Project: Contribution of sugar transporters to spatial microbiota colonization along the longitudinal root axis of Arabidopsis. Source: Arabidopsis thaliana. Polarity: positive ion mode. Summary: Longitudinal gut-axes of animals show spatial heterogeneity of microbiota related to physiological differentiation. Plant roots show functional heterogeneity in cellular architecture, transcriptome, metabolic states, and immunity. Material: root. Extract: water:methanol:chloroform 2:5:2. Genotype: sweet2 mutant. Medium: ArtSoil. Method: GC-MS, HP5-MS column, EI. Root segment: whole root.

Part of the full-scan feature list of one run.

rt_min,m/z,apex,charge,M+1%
5.13,163.0,4.4e4,1,16
5.14,176.1,3.6e4,1,17
5.15,151.0,1.9e5,1,14
5.15,258.0,4.6e4,1,17
5.15,204.1,4.0e4,1,20
5.16,171.1,3.9e5,1,18
5.16,186.1,2.7e4,1,16
5.16,155.0,1.7e4,-,-
5.30,85.1,1.8e4,-,-
5.33,184.0,1.8e5,1,11
5.33,103.0,3.0e4,-,-
5.33,143.0,2.2e4,-,-
5.34,214.0,7.8e4,1,14
5.34,229.0,3.0e4,1,15
5.37,73.1,4.0e5,1,11
5.37,200.0,3.5e5,1,12
5.37,108.0,4.4e4,1,11
5.37,89.0,4.4e4,1,14
5.37,199.0,3.5e4,-,-
5.37,88.0,3.2e4,-,-
5.37,80.0,2.6e4,-,-
5.37,81.0,1.8e4,-,-
5.39,191.1,4.9e4,1,18
5.39,103.0,3.1e4,-,-
5.41,281.0,1.0e5,1,30
5.41,221.1,1.4e5,1,23
5.41,263.1,3.4e4,1,28
5.48,132.1,2.0e4,-,-
5.52,71.1,5.6e4,-,-
5.52,85.1,4.3e4,-,-
5.52,84.1,1.7e4,-,-
5.52,70.1,2.2e4,-,-
5.57,113.0,4.2e4,1,11
5.64,281.0,1.7e4,1,28
5.67,89.0,1.9e4,-,-
5.67,85.1,2.8e4,-,-
5.67,104.0,2.1e4,-,-
5.73,85.1,1.7e4,-,-
5.76,71.1,6.6e4,-,-
5.76,70.1,2.5e4,-,-
